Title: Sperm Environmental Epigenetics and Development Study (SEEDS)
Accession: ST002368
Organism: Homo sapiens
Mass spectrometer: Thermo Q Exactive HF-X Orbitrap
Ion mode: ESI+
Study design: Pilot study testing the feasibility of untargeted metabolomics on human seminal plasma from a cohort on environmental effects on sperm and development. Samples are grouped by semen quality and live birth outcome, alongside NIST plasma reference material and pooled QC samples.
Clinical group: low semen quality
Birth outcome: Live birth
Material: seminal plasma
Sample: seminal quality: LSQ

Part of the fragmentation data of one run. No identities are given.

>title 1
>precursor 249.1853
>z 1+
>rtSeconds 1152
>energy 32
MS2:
57.9356 = 1
66.9157 = 1
67.9349 = 1
72.9371 = 1
96.9380 = 3
114.9503 = 1
115.0756 = 1
116.9847 = 1
128.9641 = 1
131.0008 = 1
132.9590 = 1
145.9668 = 1
146.9757 = 4
147.9905 = 4
152.9866 = 2
163.0412 = 1
170.9964 = 1
174.9930 = 1
176.9809 = 1
188.9727 = 1
189.0074 = 3
193.9975 = 1
203.8822 = 1
207.0179 = 1
209.8786 = 2
210.8844 = 1
217.0109 = 2
218.8689 = 1
220.9460 = 2
221.0427 = 1
227.9522 = 5
233.1541 = 9
235.0225 = 2
236.9567 = 1
241.8619 = 1
249.1864 = 100

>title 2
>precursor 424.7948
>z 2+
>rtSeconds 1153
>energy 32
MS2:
67.0542 = 2
71.0855 = 3
81.0696 = 2
86.0962 = 13
93.0697 = 4
95.0850 = 3
104.1067 = 3
124.9997 = 5
135.1168 = 2
184.0360 = 4
184.0736 = 100
185.0760 = 5
236.2385 = 3
258.0056 = 3
259.0012 = 9
279.1394 = 10
279.6374 = 5
280.1423 = 9
281.1435 = 4
286.1442 = 4
287.1490 = 2
293.1520 = 7
293.6528 = 3
294.1564 = 8
300.1601 = 2
365.1946 = 10
398.2653 = 2
398.7667 = 7
399.2772 = 23
399.7771 = 34
400.2794 = 16
408.2787 = 3
408.7798 = 10
409.2815 = 2
415.7930 = 9
416.2797 = 2

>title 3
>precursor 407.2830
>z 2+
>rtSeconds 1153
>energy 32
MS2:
73.2511 = 18
82.6647 = 19
121.5870 = 21
184.0736 = 37
255.0068 = 24
256.0034 = 67
282.8687 = 23
359.1940 = 24
361.2094 = 20
397.7841 = 51
398.2788 = 100
398.7774 = 28
400.3108 = 39

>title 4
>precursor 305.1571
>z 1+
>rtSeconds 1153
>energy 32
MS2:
51.9404 = 12
67.9351 = 20
68.9428 = 3
83.9297 = 3
84.9378 = 6
90.9764 = 2
102.9480 = 4
144.9589 = 3
183.8563 = 3
184.8601 = 3
185.8695 = 3
200.8573 = 2
201.8656 = 24
202.8737 = 57
203.8797 = 17
204.8823 = 2
216.8905 = 10
217.8565 = 5
218.8685 = 66
219.8754 = 23
220.8842 = 77
221.8856 = 8
230.8672 = 7
232.8813 = 5
234.8999 = 12
236.8788 = 3
242.9059 = 11
248.8760 = 2
259.1444 = 2
272.9517 = 5
276.8500 = 4
276.9460 = 2
277.8509 = 4
290.9633 = 23
291.9625 = 3
305.1582 = 100

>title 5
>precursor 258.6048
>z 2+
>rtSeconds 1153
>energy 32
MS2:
51.9403 = 4
58.0654 = 3
67.9349 = 8
131.0000 = 4
144.9582 = 4
160.9893 = 3
165.0237 = 3
167.0168 = 3
170.1167 = 4
185.0284 = 15
197.0291 = 16
198.9553 = 3
201.0229 = 6
201.8611 = 4
202.8881 = 3
203.8816 = 6
211.9745 = 3
212.9714 = 4
213.0272 = 5
215.0401 = 80
217.8835 = 5
218.8679 = 23
219.8773 = 9
220.8823 = 6
227.0444 = 8
227.9477 = 3
228.9408 = 6
229.9369 = 6
231.0390 = 4
232.8867 = 3
245.0508 = 100
262.8802 = 3
293.9775 = 3
302.7855 = 3
473.1569 = 3
474.1555 = 3

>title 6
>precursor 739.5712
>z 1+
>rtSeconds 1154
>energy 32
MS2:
66.9561 = 1
82.8957 = 1
87.1135 = 2
120.9665 = 2
164.0087 = 4
243.1395 = 2
335.1692 = 3
498.7760 = 2
739.5674 = 100

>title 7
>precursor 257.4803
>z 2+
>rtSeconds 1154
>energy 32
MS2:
51.9402 = 9
67.9346 = 7
80.9479 = 13
87.0804 = 10
125.0270 = 33
140.0679 = 7
144.9580 = 7
145.9647 = 7
146.9740 = 9
166.9469 = 11
180.9611 = 67
182.9411 = 9
194.9777 = 37
196.9563 = 65
197.9604 = 10
199.8730 = 7
200.8965 = 10
202.8845 = 42
203.8827 = 12
210.9724 = 100
212.9871 = 7
214.9672 = 15
216.8863 = 8
217.8820 = 32
218.8824 = 33
219.8794 = 10
220.4460 = 9
220.8922 = 7
224.9883 = 32
227.4521 = 18
228.9837 = 11
234.4598 = 10
236.4546 = 7
242.9981 = 13
302.7849 = 9
471.1609 = 9

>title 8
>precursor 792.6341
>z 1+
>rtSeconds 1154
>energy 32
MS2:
86.0965 = 1
88.0634 = 3
88.0767 = 1
184.0734 = 6
185.0430 = 1
198.1407 = 1
198.1764 = 1
203.0547 = 1
264.2676 = 1
302.7833 = 1
309.8807 = 1
325.1106 = 1
792.6337 = 100

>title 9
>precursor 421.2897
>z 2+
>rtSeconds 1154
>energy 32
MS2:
60.0810 = 3
70.0279 = 2
80.9474 = 5
81.0698 = 3
86.0966 = 16
90.9757 = 2
93.0690 = 3
95.0848 = 4
104.1069 = 3
125.0000 = 7
155.0105 = 5
157.0168 = 2
158.9646 = 2
181.0530 = 4
184.0736 = 100
184.1022 = 2
185.0773 = 3
195.0673 = 2
236.2381 = 20
237.2401 = 3
256.0069 = 6
259.0011 = 7
264.2680 = 6
277.0085 = 2
341.2645 = 5
411.7845 = 26
412.2932 = 10
412.7836 = 34
595.6766 = 2
640.4854 = 3
641.5009 = 2

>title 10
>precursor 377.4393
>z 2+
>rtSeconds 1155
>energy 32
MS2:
80.9485 = 8
90.9768 = 10
202.8731 = 8
218.8679 = 8
260.9290 = 9
278.9433 = 12
296.9519 = 22
298.9469 = 6
312.3731 = 11
313.1667 = 8
316.8812 = 7
316.9600 = 11
320.8777 = 8
321.3785 = 14
321.8805 = 7
325.8806 = 6
328.3995 = 18
328.9062 = 8
330.9752 = 8
331.3942 = 7
331.8902 = 8
335.8775 = 6
337.4097 = 13
340.4012 = 37
340.9030 = 18
346.9158 = 7
347.4114 = 10
347.9134 = 10
348.9147 = 13
349.4077 = 100
349.9097 = 51
356.4178 = 26
356.9139 = 11
358.4123 = 26
358.9148 = 13
362.8970 = 6

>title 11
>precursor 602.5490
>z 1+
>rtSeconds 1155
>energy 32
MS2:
52.0025 = 1
66.9451 = 3
66.9538 = 1
95.0843 = 1
252.2673 = 2
302.7761 = 1
320.8757 = 1
354.1935 = 1
602.5486 = 100

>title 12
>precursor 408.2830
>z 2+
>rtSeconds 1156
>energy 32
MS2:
80.9475 = 100
86.0965 = 56
143.0792 = 46
184.0741 = 98
302.7924 = 63
399.7719 = 54
401.8217 = 75
758.0335 = 65

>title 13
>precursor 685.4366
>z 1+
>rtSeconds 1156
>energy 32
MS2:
121.9010 = 1
184.0736 = 1
317.2027 = 1
670.4150 = 1
685.4359 = 100

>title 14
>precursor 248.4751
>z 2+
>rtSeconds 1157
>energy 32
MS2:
96.9381 = 15
99.0441 = 9
99.0804 = 8
102.9479 = 8
105.0331 = 9
114.9498 = 6
115.0760 = 8
116.9853 = 7
128.9640 = 11
131.0008 = 8
135.9846 = 7
146.9745 = 34
147.9909 = 28
152.9863 = 9
159.0650 = 41
186.0069 = 16
188.0216 = 57
189.0082 = 24
193.9961 = 7
202.0345 = 13
216.0221 = 9
217.0107 = 9
220.0432 = 13
220.4449 = 30
220.9457 = 15
227.4521 = 100
227.9543 = 27
229.4488 = 25
233.1529 = 15
234.0292 = 28
234.4598 = 9
235.0229 = 8
236.4568 = 34
236.9581 = 10
241.8585 = 9
289.9178 = 19

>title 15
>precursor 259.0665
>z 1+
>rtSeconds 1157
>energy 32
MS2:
51.9404 = 5
67.9355 = 8
82.9445 = 2
83.9300 = 4
84.9378 = 3
102.9473 = 3
116.9842 = 2
144.9591 = 2
167.0207 = 9
170.1180 = 5
183.0144 = 5
185.0290 = 30
185.0605 = 2
197.0301 = 14
201.0251 = 7
201.8634 = 9
202.8744 = 3
203.8801 = 4
212.9709 = 5
213.0296 = 4
215.0402 = 100
217.8610 = 3
218.8683 = 28
219.8756 = 21
220.8810 = 6
227.0468 = 6
231.0364 = 6
245.0509 = 94

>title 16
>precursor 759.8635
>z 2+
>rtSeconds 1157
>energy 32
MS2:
125.0001 = 5
184.0736 = 100
598.8907 = 4

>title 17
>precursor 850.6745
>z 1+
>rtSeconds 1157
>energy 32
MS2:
203.0541 = 1
670.6114 = 1
688.6239 = 1
850.6751 = 100

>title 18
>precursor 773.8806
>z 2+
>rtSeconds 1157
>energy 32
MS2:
124.9381 = 3
125.0003 = 5
167.9789 = 3
184.0357 = 4
184.0735 = 100
185.0776 = 14
302.8028 = 3
313.8047 = 3
397.9046 = 3
405.8784 = 4
435.9220 = 5
437.9193 = 4
439.9133 = 15
440.9141 = 4
453.9266 = 4
582.8888 = 3
584.9067 = 9
594.8947 = 3
596.8870 = 9
597.8961 = 4
598.8895 = 33
599.8964 = 10
612.8990 = 5
613.9109 = 3
626.8865 = 4
731.4928 = 3
743.8954 = 6
744.8883 = 4
755.8587 = 3
757.8727 = 11
758.8672 = 5
771.8679 = 6
785.8748 = 3
916.8524 = 12
917.8396 = 4
918.8124 = 3

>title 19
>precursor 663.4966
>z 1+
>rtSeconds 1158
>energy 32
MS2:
55.0264 = 4
55.0319 = 2
57.0701 = 13
147.1174 = 2
251.0482 = 4
313.2784 = 3
327.0770 = 45
351.2326 = 3
383.1402 = 43
407.2549 = 3
439.2027 = 50
495.2663 = 100
551.3307 = 57
607.3901 = 41
663.4920 = 91

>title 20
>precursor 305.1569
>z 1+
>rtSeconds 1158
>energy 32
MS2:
51.9403 = 11
67.9350 = 19
68.9428 = 3
83.9301 = 2
84.9375 = 5
102.9488 = 4
144.9588 = 2
183.8550 = 2
184.8617 = 4
185.8697 = 3
200.8591 = 2
201.8659 = 22
202.8735 = 53
203.8803 = 16
204.8839 = 3
216.8906 = 9
217.8579 = 6
218.8683 = 63
219.8749 = 23
220.8839 = 86
221.8851 = 9
230.8667 = 7
232.8834 = 5
234.8993 = 13
236.8786 = 3
242.9049 = 12
248.8783 = 3
258.8450 = 3
259.8430 = 2
272.9516 = 4
276.8502 = 6
277.8504 = 4
290.9625 = 24
291.9624 = 2
294.9580 = 2
305.1579 = 100

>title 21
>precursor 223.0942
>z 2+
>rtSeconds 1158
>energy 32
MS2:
55.0544 = 3
57.0701 = 4
87.0807 = 28
90.9769 = 4
117.0553 = 3
118.9796 = 6
127.9569 = 3
131.0004 = 3
132.9784 = 4
134.9577 = 3
144.9796 = 3
145.9668 = 6
148.9926 = 4
149.0224 = 6
158.9955 = 7
159.9837 = 3
160.9745 = 3
163.0051 = 10
176.9762 = 3
177.0062 = 31
177.9942 = 3
178.9896 = 3
186.9911 = 8
189.0058 = 9
191.0207 = 7
191.1055 = 3
195.0173 = 2
195.0800 = 6
205.0007 = 6
207.0322 = 8
208.9739 = 4
209.0279 = 6
223.0943 = 32
224.9909 = 3
225.0430 = 100
227.0243 = 10

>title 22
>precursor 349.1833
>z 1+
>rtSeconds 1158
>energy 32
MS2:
64.9775 = 1
72.9352 = 1
139.0148 = 2
199.8706 = 1
200.8799 = 7
201.8881 = 1
214.8947 = 1
216.8740 = 5
218.8911 = 6
220.8845 = 1
228.8739 = 1
272.9820 = 7
284.9374 = 1
302.8022 = 1
302.9463 = 7
320.9605 = 8
338.9734 = 1
349.1832 = 100

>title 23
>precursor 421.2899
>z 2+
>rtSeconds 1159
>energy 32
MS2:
60.0812 = 3
71.0859 = 2
86.0965 = 16
91.0556 = 3
95.0858 = 2
104.1072 = 3
125.0007 = 6
184.0735 = 100
185.0779 = 3
236.2379 = 4
251.1230 = 5
256.0070 = 5
259.0020 = 7
260.2399 = 2
262.2544 = 5
264.2713 = 4
318.1700 = 4
335.1706 = 3
336.1873 = 4
337.1840 = 6
341.2601 = 3
355.1972 = 2
404.8125 = 2
411.7865 = 27
412.2857 = 13
412.7845 = 37
478.3300 = 3
506.3592 = 11
640.4998 = 3

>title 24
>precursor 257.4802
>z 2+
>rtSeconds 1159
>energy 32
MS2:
51.9406 = 6
67.9352 = 12
80.9476 = 9
87.0804 = 7
101.0600 = 5
125.0264 = 38
140.0688 = 8
145.9635 = 8
146.9745 = 8
166.9461 = 12
179.0018 = 7
180.9618 = 70
182.9414 = 12
194.9778 = 41
196.9560 = 70
197.9579 = 14
198.9805 = 8
199.8757 = 12
200.8969 = 8
202.8873 = 40
203.8830 = 13
210.9718 = 100
211.9798 = 9
214.9674 = 14
216.8794 = 7
217.8815 = 21
218.8815 = 33
219.8802 = 19
224.9879 = 30
225.0661 = 7
227.4518 = 18
228.9844 = 7
242.9996 = 18
243.9365 = 6
302.7793 = 9
513.8005 = 5

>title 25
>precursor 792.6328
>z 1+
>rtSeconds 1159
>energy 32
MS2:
86.0966 = 5
88.0649 = 4
184.0738 = 37
185.0776 = 9
186.0790 = 7
342.6803 = 3
696.9710 = 2
792.6333 = 100

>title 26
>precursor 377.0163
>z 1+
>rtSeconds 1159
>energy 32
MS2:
90.9767 = 6
96.9383 = 6
99.8773 = 6
189.0079 = 7
201.8667 = 9
202.8738 = 14
218.8685 = 18
220.8842 = 10
260.9306 = 7
278.9437 = 26
296.9531 = 29
302.7972 = 8
308.9691 = 7
310.9674 = 11
312.3723 = 11
314.9668 = 11
316.8837 = 7
316.9604 = 17
317.3829 = 9
319.3886 = 9
321.3801 = 16
328.3982 = 23
331.3952 = 12
334.3870 = 8
337.4088 = 9
339.4100 = 13
339.9032 = 13
340.4035 = 31
348.4102 = 35
348.8267 = 11
348.9100 = 21
349.4080 = 100
349.9113 = 16
356.4152 = 17
358.4139 = 18

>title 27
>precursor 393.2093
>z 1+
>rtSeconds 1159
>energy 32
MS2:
53.9751 = 1
80.9480 = 1
149.0600 = 1
266.9785 = 2
346.9304 = 1
349.4090 = 3
353.1770 = 4
353.6784 = 2
357.8961 = 1
375.1744 = 1
393.2071 = 100

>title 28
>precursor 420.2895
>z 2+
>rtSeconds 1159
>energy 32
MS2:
67.0545 = 3
69.0704 = 3
71.0857 = 2
80.9479 = 4
81.0700 = 3
86.0969 = 12
95.0854 = 4
104.1072 = 4
125.0004 = 3
149.0233 = 4
149.0587 = 3
150.0269 = 2
184.0740 = 32
196.9293 = 2
216.3068 = 2
223.9571 = 2
237.9918 = 5
250.1205 = 5
250.6148 = 5
255.0064 = 7
256.0042 = 27
262.2533 = 14
263.2587 = 2
298.3098 = 3
302.1844 = 3
302.8085 = 2
393.8662 = 3
404.3146 = 4
410.7862 = 30
411.2850 = 100
411.7865 = 41
420.2927 = 8
638.4753 = 3

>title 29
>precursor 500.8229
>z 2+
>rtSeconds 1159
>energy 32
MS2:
91.0386 = 10
94.5032 = 12
109.5427 = 10
234.9837 = 13
264.2685 = 100
265.2680 = 13
291.7192 = 12
319.0106 = 14
379.0344 = 23
529.5673 = 15

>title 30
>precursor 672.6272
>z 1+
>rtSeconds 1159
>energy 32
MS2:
168.1411 = 1
672.6273 = 100

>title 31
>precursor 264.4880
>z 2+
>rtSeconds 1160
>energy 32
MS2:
57.9352 = 5
72.9365 = 4
74.9378 = 8
96.9380 = 9
114.9477 = 5
128.9642 = 7
135.9711 = 5
136.9551 = 4
144.9587 = 4
146.9745 = 18
203.8815 = 3
206.8699 = 3
208.8835 = 5
209.8772 = 7
210.8818 = 6
211.4393 = 3
218.4475 = 8
218.9524 = 4
219.8755 = 3
220.4443 = 25
220.9440 = 7
226.9552 = 4
227.4518 = 100
227.9525 = 35
229.4486 = 10
229.9530 = 4
234.4596 = 43
234.9600 = 14
235.9603 = 3
236.4573 = 40
236.9561 = 14
241.8608 = 5
243.4649 = 16
243.9665 = 5
271.9078 = 5
289.9183 = 14

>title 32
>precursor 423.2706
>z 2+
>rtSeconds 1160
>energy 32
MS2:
71.0854 = 4
81.0706 = 3
86.0965 = 39
95.0852 = 4
124.9997 = 15
163.0155 = 14
168.0365 = 3
184.0737 = 100
185.0130 = 5
185.0769 = 13
186.0088 = 4
186.0792 = 5
187.0008 = 4
189.0052 = 6
190.0031 = 7
259.0030 = 4
260.0036 = 4
337.1702 = 4
338.1676 = 6
340.1813 = 38
341.1860 = 7
358.1939 = 7
372.2063 = 4
397.7834 = 5
398.2755 = 6
413.7841 = 35
414.2861 = 10
414.7785 = 4
447.2826 = 4
478.3279 = 5
504.3467 = 4
506.1878 = 4
506.3602 = 81
507.3602 = 17
508.3624 = 4
532.3854 = 6

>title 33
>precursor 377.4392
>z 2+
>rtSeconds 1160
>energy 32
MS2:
90.9764 = 6
202.8731 = 8
203.8851 = 5
218.8688 = 9
257.9297 = 6
260.9335 = 8
278.9438 = 14
281.3722 = 10
296.9535 = 18
298.9509 = 8
310.9687 = 7
312.3740 = 10
316.9599 = 12
317.3811 = 7
321.3818 = 15
321.8777 = 8
322.3997 = 6
328.4026 = 14
328.9025 = 12
330.8953 = 7
331.1757 = 8
331.4023 = 10
337.4090 = 9
340.4035 = 34
340.9028 = 14
346.9151 = 7
347.4125 = 11
348.8307 = 8
348.9159 = 9
349.4087 = 100
349.9102 = 49
356.4151 = 26
356.9156 = 10
357.9200 = 8
358.4144 = 21
358.9131 = 12

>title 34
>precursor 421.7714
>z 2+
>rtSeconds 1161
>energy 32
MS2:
60.0810 = 3
69.0696 = 2
86.0965 = 18
104.1067 = 3
125.0000 = 6
184.0735 = 100
185.0770 = 5
222.9655 = 2
251.1237 = 5
259.0021 = 8
260.2372 = 3
262.2526 = 6
264.2682 = 2
273.9982 = 3
318.1724 = 4
335.1675 = 3
336.1836 = 4
337.1837 = 7
355.1927 = 3
412.2880 = 9
412.7845 = 38
413.2851 = 15
506.3606 = 13
507.3735 = 3
640.4941 = 3

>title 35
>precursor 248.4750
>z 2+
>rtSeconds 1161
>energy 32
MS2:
57.9351 = 8
96.9379 = 17
99.0443 = 9
99.0815 = 7
102.9489 = 7
115.0755 = 11
128.9646 = 10
146.9731 = 30
147.9914 = 26
152.9858 = 6
158.9978 = 7
159.0651 = 43
186.0064 = 17
188.0223 = 58
189.0070 = 22
193.9988 = 9
202.9831 = 9
207.8765 = 6
217.0097 = 8
218.4456 = 12
220.0374 = 10
220.4449 = 46
220.9415 = 14
221.0399 = 7
227.4521 = 100
227.9510 = 32
229.4496 = 14
233.1530 = 11
234.0309 = 25
234.4609 = 8
235.0207 = 12
236.4568 = 50
236.9600 = 14
241.8621 = 9
289.9175 = 21
302.8027 = 13

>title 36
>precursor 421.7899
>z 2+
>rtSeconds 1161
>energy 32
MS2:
60.0812 = 2
71.0730 = 2
86.0966 = 14
95.0857 = 2
104.1065 = 2
124.9994 = 5
163.0142 = 2
184.0735 = 100
185.0777 = 3
251.1214 = 5
259.0020 = 8
260.2372 = 3
262.2532 = 5
264.2652 = 2
273.9968 = 2
318.1724 = 4
335.1692 = 3
336.1847 = 4
337.1823 = 8
338.1893 = 2
355.1908 = 4
412.2869 = 8
412.7840 = 39
413.2870 = 13
421.7923 = 7
506.3594 = 14
507.3627 = 4
640.4903 = 3

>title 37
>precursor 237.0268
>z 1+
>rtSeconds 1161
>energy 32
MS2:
60.9379 = 5
71.0492 = 20
73.0470 = 8
76.9332 = 9
77.9405 = 5
85.0640 = 4
90.9485 = 4
90.9766 = 3
93.9358 = 9
94.9435 = 10
106.9436 = 49
107.0511 = 5
108.9594 = 100
116.9834 = 5
118.9428 = 4
120.9599 = 10
122.9746 = 11
126.9696 = 9
132.9785 = 6
144.9782 = 5
146.9937 = 5
148.9718 = 9
150.9904 = 11
158.9929 = 4
160.9730 = 7
161.0085 = 8
177.0071 = 7
189.0067 = 7
190.9845 = 5
191.0194 = 17
205.0036 = 10
207.0659 = 8
209.0338 = 14
222.9537 = 19
223.0107 = 5
223.0634 = 42

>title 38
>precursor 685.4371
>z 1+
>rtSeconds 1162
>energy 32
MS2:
76.1538 = 3
76.1647 = 2
184.0742 = 2
317.2076 = 2
685.4350 = 100

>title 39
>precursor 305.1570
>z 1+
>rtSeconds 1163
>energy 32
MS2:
51.9403 = 11
67.9351 = 19
68.9429 = 3
83.9301 = 2
84.9378 = 6
102.9488 = 4
144.9588 = 2
183.8562 = 3
184.8630 = 4
185.8707 = 3
200.8594 = 3
201.8657 = 24
202.8734 = 54
203.8801 = 16
204.8821 = 3
216.8903 = 10
217.8568 = 5
218.8683 = 62
219.8749 = 22
220.8840 = 84
221.8852 = 8
230.8667 = 5
232.8846 = 5
234.8997 = 13
236.8753 = 3
242.9048 = 12
248.8762 = 2
258.8405 = 3
259.1431 = 2
259.8416 = 2
272.9490 = 5
276.8509 = 7
277.8541 = 4
290.9623 = 24
291.9622 = 2
305.1579 = 100

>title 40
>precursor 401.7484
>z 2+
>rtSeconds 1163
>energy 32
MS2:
57.0701 = 82
67.0543 = 22
69.0696 = 28
71.0855 = 51
81.0696 = 30
83.0852 = 21
85.1009 = 35
95.0852 = 43
97.1013 = 15
100.1122 = 13
109.1008 = 26
121.1015 = 20
135.1171 = 15
173.9116 = 13
213.9504 = 46
215.9562 = 65
216.9541 = 100
226.9420 = 17
228.9402 = 15
258.6072 = 14
260.1126 = 18
265.2511 = 14
271.9857 = 73
272.9807 = 44
283.2637 = 44
312.2992 = 20
337.1762 = 18
340.1801 = 16
349.0400 = 14
365.9040 = 14
366.4015 = 14
475.1705 = 15
494.1694 = 17
537.2358 = 22
539.2379 = 16
605.5477 = 35
